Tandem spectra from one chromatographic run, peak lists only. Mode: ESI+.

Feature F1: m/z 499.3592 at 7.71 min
**abundant (over 40%)** 499.360
**less abundant (10 to 40%)** 108.083 119.086 121.009 125.074 165.002 201.163 203.110 240.123 287.151 320.224 330.364 341.751 345.429 441.206 452.300 466.260 484.309 496.212 497.265 497.312 497.360
**low abundance (up to 10%)** 158.966 222.087 238.147 262.149 438.172 452.245

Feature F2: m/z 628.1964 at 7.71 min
**abundant (over 40%)** 171.873 207.033 223.061 225.046 227.042 267.000 268.978 268.997 281.051 285.014 286.005 299.064 300.063 342.014 355.070 357.069 359.028 625.393 625.549 626.398
**less abundant (10 to 40%)** 124.938 135.117 138.125 223.811 227.024 227.033 277.145 412.306

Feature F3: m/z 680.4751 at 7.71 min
**abundant (over 40%)** 277.924 401.216 421.200 439.200 495.264 496.275 551.325 554.846 597.317 607.390 677.451 680.467
**less abundant (10 to 40%)** 133.091 145.983 190.162 213.142 322.335 325.276 327.081 383.140 408.227 440.202 492.738 522.228 534.838 553.350 615.554 678.480

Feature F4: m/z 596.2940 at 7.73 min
**abundant (over 40%)** 596.291
**less abundant (10 to 40%)** 497.261
**low abundance (up to 10%)** 100.022 123.096 137.994 197.978 225.045 226.044 235.061 255.218 269.245 301.218 303.141 310.311 311.283 323.831 375.324 391.063 399.205 441.208 446.473 459.921 471.738 506.099 527.106 555.447 592.598 594.377

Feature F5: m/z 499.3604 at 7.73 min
**abundant (over 40%)** 499.360
**less abundant (10 to 40%)** 111.845 172.118 182.896 202.175 204.167 205.072 229.037 277.059 289.176 291.114 305.120 324.243 347.786 369.191 375.335 385.139 398.251 409.140 412.760 414.253 426.215 427.230 467.292 484.280 496.527 496.824 497.321

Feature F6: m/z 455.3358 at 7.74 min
**abundant (over 40%)** 455.330
**less abundant (10 to 40%)** 83.056 98.998 121.104 177.025 200.145 234.037 271.171 279.190 302.331 311.343 315.038 331.153 345.155 346.149 368.312 371.175 382.168 394.281 401.686 411.268 413.283 414.282 415.290 416.021 425.201 435.327 452.333

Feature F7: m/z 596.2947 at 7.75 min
**abundant (over 40%)** 596.291
**less abundant (10 to 40%)** 497.281
**low abundance (up to 10%)** 129.988 133.082 138.001 140.009 155.083 188.153 191.115 213.133 255.237 283.252 288.133 309.118 310.143 311.136 312.313 389.184 396.474 410.292 441.214 454.083 464.324 488.237 498.286 553.312 563.846 571.690

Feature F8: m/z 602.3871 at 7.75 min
**abundant (over 40%)** 330.206 602.386
**less abundant (10 to 40%)** 105.004 105.070 119.086 123.117 131.081 145.100 156.094 156.975 170.015 178.075 195.090 212.149 239.177 239.913 249.156 253.155 254.147 259.147 266.119 276.185 311.185 312.204 331.198 499.276 508.143 558.490

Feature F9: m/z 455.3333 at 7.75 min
**abundant (over 40%)** 455.333
**less abundant (10 to 40%)** 135.112 154.088 178.828 190.013 190.041 192.011 196.097 207.006 207.046 208.018 221.030 226.990 227.921 228.161 238.073 238.122 247.159 255.168 298.041 364.202 389.023 404.040 408.305 412.214 412.323 415.294 452.304

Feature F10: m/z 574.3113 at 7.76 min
**abundant (over 40%)** 116.017 537.318
**less abundant (10 to 40%)** 115.917 117.012 147.118 226.894 235.049 259.157 305.043 305.080 347.175 348.172 361.131 362.135 366.230 369.138 389.120 389.255 402.724 405.232 417.221 431.141 445.191 460.305 543.269 544.281 571.852 572.357

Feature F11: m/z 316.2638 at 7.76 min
**abundant (over 40%)** 300.232 301.239 316.265
**less abundant (10 to 40%)** 107.092 114.007 123.082 135.117 138.982 146.100 146.971 154.013 168.038 178.068 194.090 197.084 230.154 231.162 231.186 242.150 245.173 246.186 258.056 260.060 261.068 272.101 286.214 302.249 314.214

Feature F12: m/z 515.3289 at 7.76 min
**abundant (over 40%)** 291.079 348.158 403.202 404.205 459.262
**less abundant (10 to 40%)** 110.053 143.017 158.961 184.901 197.038 215.049 244.858 261.263 264.872 274.069 292.079 307.111 307.796 336.805 347.143 361.242 382.304 389.341 403.128 441.257 460.224 460.271 472.322

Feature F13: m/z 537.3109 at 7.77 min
**abundant (over 40%)** 537.308
**less abundant (10 to 40%)** 282.280 318.802 329.084
**low abundance (up to 10%)** 95.079 127.042 141.090 162.139 189.016 200.154 235.055 238.218 241.968 242.172 243.167 249.084 256.827 273.091 283.282 321.836 342.786 397.807 401.475 408.783 433.241 485.594 535.322 535.488

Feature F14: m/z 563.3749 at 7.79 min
**abundant (over 40%)** 563.377
**less abundant (10 to 40%)** 151.150 158.969 164.111 169.997 184.891 226.953 251.986 282.278 309.015 310.308 312.250 327.336 355.241 359.048 360.029 372.979 389.035 390.017 391.075 401.060 454.325 459.964 518.836 544.455 560.425 561.327 561.390

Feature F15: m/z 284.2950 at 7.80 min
**abundant (over 40%)** 90.882 104.041 125.957 128.918 135.096 150.085 171.115 173.102 173.133 184.110 185.122 192.880 194.876 195.104 197.124 202.124 210.116 211.900 212.149 222.126 224.145 226.157 230.881 235.879 255.203 256.160 268.164 269.149

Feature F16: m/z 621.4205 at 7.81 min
**abundant (over 40%)** 618.403 621.413 621.420
**less abundant (10 to 40%)** 136.081 149.124 175.150 226.948 253.875 256.129 256.266 262.858 270.964 285.168 321.332 340.359 359.289 374.191 376.941 460.305 502.764 545.914 574.893 615.401 618.342 618.448 618.877 618.911 619.412

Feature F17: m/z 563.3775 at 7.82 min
**abundant (over 40%)** 563.378
**less abundant (10 to 40%)** 105.073 127.105 144.094 184.893 186.981 206.159 212.115 234.915 235.058 248.237 258.111 266.992 289.141 291.107 306.279 323.258 389.031 405.200 413.245 518.147 547.459 549.380 560.369 560.501 561.342 561.386 561.849

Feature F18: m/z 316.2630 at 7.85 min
**abundant (over 40%)** 300.233 301.236 316.261
**less abundant (10 to 40%)** 184.118 216.116 230.154 247.228 253.118 253.311 258.188 285.213 287.131 303.245 313.323
**low abundance (up to 10%)** 70.103 174.092 174.132 179.068 185.124 197.975 201.118 202.126 231.143 232.171 245.172 262.049 299.924 301.213

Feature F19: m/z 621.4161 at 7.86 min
**abundant (over 40%)** 621.416
**less abundant (10 to 40%)** 151.145 177.163 180.110 208.107 294.916 297.252 311.296 313.130 317.196 340.347 386.151 389.247 415.992 471.349 478.258 516.291 531.484 533.812 570.340 579.440 581.493 601.590 605.399 618.334 618.389 619.050 619.479

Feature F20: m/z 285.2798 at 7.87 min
**abundant (over 40%)** 75.927 116.969 131.076 133.048 149.136 168.002 168.079 169.087 170.935 171.108 181.135 182.098 184.107 185.118 193.129 196.113 197.111 202.875 204.864 212.103 213.139 223.130 225.147 241.185 244.174 259.128 269.105 283.215

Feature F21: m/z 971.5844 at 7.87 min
**abundant (over 40%)** 857.445 858.450 896.501 897.511 898.514 971.582
**less abundant (10 to 40%)** 286.999 369.194 374.977 405.337 429.236 473.248 526.343 534.171 546.286 671.400 771.522 829.442 858.552 869.503 870.537 895.495 899.524 913.495 915.499 915.538 938.574 939.588

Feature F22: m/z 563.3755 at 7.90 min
**abundant (over 40%)** 561.399 563.377
**less abundant (10 to 40%)** 72.086 134.106 134.999 147.089 184.880 210.110 226.960 247.075 255.009 271.164 281.106 310.304 321.211 329.255 340.222 360.138 393.314 395.183 420.245 459.294 477.318 481.873 519.271 525.403 561.372 561.380

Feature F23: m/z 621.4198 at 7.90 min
**abundant (over 40%)** 619.407 621.416
**less abundant (10 to 40%)** 129.989 180.081 214.163 215.175 217.100 219.231 225.042 239.091 240.953 277.205 299.056 311.297 326.875 334.184 341.361 398.899 415.286 529.366 561.915 577.423 580.605 585.883 591.392 598.485 617.877 619.467

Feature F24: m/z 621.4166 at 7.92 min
**abundant (over 40%)** 621.413
**less abundant (10 to 40%)** 214.935 237.076 240.963 261.003 265.158 301.118 306.160 311.296 367.091 375.370 381.227 419.218 477.349 481.297 517.459 524.282 531.860 533.330 556.259 573.381 578.406 595.378 598.855 616.957 618.419 619.385 619.429

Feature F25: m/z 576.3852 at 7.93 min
**abundant (over 40%)** 576.381
**less abundant (10 to 40%)** 64.987 118.068 131.083 145.993 158.961 184.894 185.121 187.046 194.157 225.126 229.160 252.011 256.087 259.176 273.055 305.840 310.315 357.067 371.168 434.842 523.548 530.365 539.368 571.900 573.426 574.378 574.416

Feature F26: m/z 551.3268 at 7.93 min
**abundant (over 40%)** 551.326
**less abundant (10 to 40%)** 115.961 121.101 182.805 184.891 185.127 186.896 285.195 298.273 307.108 325.276 336.685 393.170 395.254 409.084 429.344 445.935 482.310 548.550
**low abundance (up to 10%)** 123.120 228.068 257.143 297.200 463.252 482.262 487.868 542.859 548.335

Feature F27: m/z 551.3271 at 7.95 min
**abundant (over 40%)** 59.939 157.080 158.094 159.987 172.061 216.956 283.259 288.008 291.148 298.353 301.152 306.115 314.166 328.230 329.240 361.204 369.123 377.138 385.741 393.188 407.218 414.293 479.281 481.344 497.259 530.722 548.820 551.320

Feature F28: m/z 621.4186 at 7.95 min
**abundant (over 40%)** 621.411
**less abundant (10 to 40%)** 122.096 129.989 135.122 135.138 147.120 151.118 184.892 197.975 205.006 211.767 212.930 226.957 251.133 252.077 254.158 309.204 319.309 340.354 345.370 470.386 508.233 526.088 571.381 579.507 618.394 619.405 619.905

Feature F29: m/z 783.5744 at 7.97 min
**abundant (over 40%)** 393.297 413.265
**less abundant (10 to 40%)** 394.300 414.269
**low abundance (up to 10%)** 189.019 281.174 301.140 302.139 415.271

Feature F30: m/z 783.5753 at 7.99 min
**abundant (over 40%)** 393.295 413.266
**less abundant (10 to 40%)** 122.099 301.139 394.302 414.274
**low abundance (up to 10%)** 81.959 152.932 165.156 171.008 172.017 189.015 255.272 303.914 351.227 391.965 394.143 395.296 396.260 403.084 449.236 473.980 526.064 551.334 555.747 663.450 780.014 780.497

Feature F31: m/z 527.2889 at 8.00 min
**abundant (over 40%)** 527.290
**less abundant (10 to 40%)** 61.088 134.079 165.094 184.885 469.231 496.340 524.527 525.331
**low abundance (up to 10%)** 108.082 149.128 167.141 189.014 192.994 252.864 265.125 268.167 272.092 277.142 283.051 321.111 345.167 354.278 361.144 401.196 457.295 480.303 487.094

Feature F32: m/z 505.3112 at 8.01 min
**abundant (over 40%)** 108.953 110.070 121.099 122.069 123.083 123.114 136.125 164.086 189.030 198.799 220.036 242.193 279.133 281.057 292.181 299.135 333.871 337.122 346.795 354.825 374.291 377.397 421.225 468.463 469.514 485.734 502.166 503.281

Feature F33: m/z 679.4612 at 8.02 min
**abundant (over 40%)** 439.208 679.464
**less abundant (10 to 40%)** 115.087 122.096 171.135 222.158 238.903 242.972 309.299 391.291 439.139 440.233 452.795 455.276 455.322 473.183 482.275 495.270 503.335 512.341 551.341 555.024 598.382 634.180 659.371 677.432 677.477 677.768

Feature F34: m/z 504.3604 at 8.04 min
**abundant (over 40%)** 235.052 236.050 236.070 291.113 347.172 348.172
**less abundant (10 to 40%)** 175.132 195.054 197.150 213.168 228.005 228.071 238.135 248.064 275.085 277.145 292.123 317.016 355.095 366.215 371.237 387.196 441.136 443.256 450.241 483.318 491.798 502.362

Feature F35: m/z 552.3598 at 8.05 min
**abundant (over 40%)** 94.066 291.116 443.267 463.180 481.285 550.629
**less abundant (10 to 40%)** 95.070 107.965 159.019 170.995 260.052 275.125 305.990 333.058 347.182 347.226 388.196 406.082 410.111 441.340 446.129 460.148 462.162 468.666 482.280 483.293 511.300 522.233

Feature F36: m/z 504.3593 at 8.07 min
**abundant (over 40%)** 235.053 265.060 266.063 321.122 347.178 377.187 483.324
**less abundant (10 to 40%)** 147.118 171.130 187.103 189.024 205.862 207.883 221.089 223.246 231.205 255.111 264.879 291.109 292.120 348.187 373.198 378.186 393.180 433.247 434.245 435.269 501.359

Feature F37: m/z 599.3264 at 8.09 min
**abundant (over 40%)** 599.326
**low abundance (up to 10%)** 105.069 113.097 133.089 135.120 185.018 212.016 226.969 246.991 265.965 303.114 323.989 329.873 347.270 398.192 402.214 403.224 404.108 422.280 433.249 447.547 455.400 465.062 506.292 527.364 529.833 549.828 559.489

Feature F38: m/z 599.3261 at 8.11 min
**abundant (over 40%)** 599.325
**less abundant (10 to 40%)** 121.040 138.099 158.966 181.090 226.975 241.228 270.195 286.814 311.294 312.834 343.121 346.792 385.284 398.836 476.532 491.277 497.299 515.442 596.252 596.627 597.529
**low abundance (up to 10%)** 112.966 261.074 280.946 329.099 331.889 365.347

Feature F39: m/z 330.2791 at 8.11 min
**abundant (over 40%)** 314.248 330.278
**less abundant (10 to 40%)** 300.232 315.251
**low abundance (up to 10%)** 87.028 91.054 151.106 160.978 171.112 173.115 189.151 190.143 200.137 207.958 216.141 230.159 240.258 240.279 244.168 245.176 272.214 286.214 287.208 298.310 299.232 300.117 301.246 310.087

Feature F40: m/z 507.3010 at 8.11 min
**abundant (over 40%)** 505.335 507.299
**less abundant (10 to 40%)** 95.084 121.106 124.119 130.007 143.017 151.153 161.124 174.135 184.905 193.008 197.032 198.998 244.177 256.116 256.250 265.064 266.059 283.879 292.338 311.291 367.057 377.181 378.195 380.082 483.319 504.314

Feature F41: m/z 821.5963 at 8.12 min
**abundant (over 40%)** 821.602
**less abundant (10 to 40%)** 116.157 158.964 161.102 164.145 173.120 222.105 225.105 252.871 291.229 311.101 389.251 403.276 417.329 423.262 433.246 494.299 506.708 510.317 532.733 618.476 624.087 738.888 765.529 782.469 819.561 819.776 820.095

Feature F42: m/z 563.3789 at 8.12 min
**abundant (over 40%)** 563.372
**less abundant (10 to 40%)** 123.116 130.162 163.114 196.120 216.174 242.842 250.176 252.868 263.262 264.060 267.070 273.169 284.822 315.151 355.208 465.221 466.320 477.301 499.864 503.376 521.301 521.415 525.413 531.112 560.496 561.382 561.614

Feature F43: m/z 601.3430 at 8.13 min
**abundant (over 40%)** 601.341
**less abundant (10 to 40%)** 599.324
**low abundance (up to 10%)** 95.082 125.154 129.991 170.896 184.889 207.215 217.097 219.196 243.040 249.254 284.160 284.271 305.231 375.251 429.352 451.521 477.218 530.323 566.709 567.112 590.633 597.492 598.387 598.565 598.881 599.532

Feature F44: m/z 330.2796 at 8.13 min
**abundant (over 40%)** 314.245 330.279
**less abundant (10 to 40%)** 230.153 300.229 315.258
**low abundance (up to 10%)** 91.056 97.090 107.967 135.119 171.099 195.874 202.028 221.101 225.999 231.156 240.021 240.262 244.171 245.179 250.166 261.247 273.210 275.164 301.241 301.332 314.056 316.264 328.244

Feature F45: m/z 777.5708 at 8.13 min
**abundant (over 40%)** 777.569
**less abundant (10 to 40%)** 117.093 142.940 201.070 256.199 441.303 561.646
**low abundance (up to 10%)** 138.125 142.163 146.099 185.997 200.145 257.165 306.195 370.788 415.927 416.260 424.237 444.322 467.098 474.309 479.242 482.966 561.915 611.910 721.971 773.470 775.563

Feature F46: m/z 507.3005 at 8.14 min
**abundant (over 40%)** 505.329 507.300
**less abundant (10 to 40%)** 86.883 132.080 151.096 185.888 196.103 244.270 246.084 251.862 265.050 266.079 296.295 310.795 315.267 331.791 360.316 361.783 372.153 393.193 404.784 421.225 464.282 466.878 504.298 504.458 504.792 504.994

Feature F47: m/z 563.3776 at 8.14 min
**abundant (over 40%)** 563.376
**less abundant (10 to 40%)** 95.086 176.153 187.068 189.150 235.046 237.165 254.180 270.270 319.170 319.213 320.202 325.175 337.092 338.125 348.963 389.314 450.220 453.172 505.299 525.344 525.389 559.373 560.364 561.311 561.394 561.450 561.547

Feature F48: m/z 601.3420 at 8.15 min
**abundant (over 40%)** 601.339
**low abundance (up to 10%)** 98.981 129.987 188.063 188.090 228.158 239.042 249.116 250.862 284.264 309.115 361.287 378.973 384.455 444.436 506.274 508.704 517.409 530.722 543.392 553.352 559.361 563.407 581.468 592.264 599.321 599.328 599.401

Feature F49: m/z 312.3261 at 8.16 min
**abundant (over 40%)** 312.324
**less abundant (10 to 40%)** 63.054 95.088 139.981 145.983 148.039 165.041 167.088 167.994 184.120 185.121 197.124 198.132 202.085 210.113 211.133 212.103 212.149 220.119 227.161 233.808 239.078 243.257 255.145 269.211 294.175 295.152 310.147

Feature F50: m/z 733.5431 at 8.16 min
**abundant (over 40%)** 733.542
**low abundance (up to 10%)** 117.096 153.161 200.114 215.175 243.145 247.247 287.964 392.300 394.315 394.407 395.262 399.265 440.250 464.521 496.336 532.016 567.344 585.998 635.384 647.452 656.890 659.647 687.456 690.193 728.902 731.424 731.504

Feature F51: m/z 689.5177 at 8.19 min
**abundant (over 40%)** 689.516
**less abundant (10 to 40%)** 686.445
**low abundance (up to 10%)** 117.090 197.111 200.117 208.035 221.089 256.173 271.151 282.057 284.822 349.268 371.179 402.405 407.242 445.280 480.773 547.283 551.121 565.672 586.374 653.741 685.448 685.892 686.663 687.399 687.436 687.521

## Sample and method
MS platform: maXis
Preparation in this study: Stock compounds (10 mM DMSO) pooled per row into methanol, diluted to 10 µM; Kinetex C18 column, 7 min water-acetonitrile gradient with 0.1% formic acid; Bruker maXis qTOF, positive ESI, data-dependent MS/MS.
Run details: run type: standard; dose: 10 µM; extract: methanol
Data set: NIH Pharmacologically Active Library
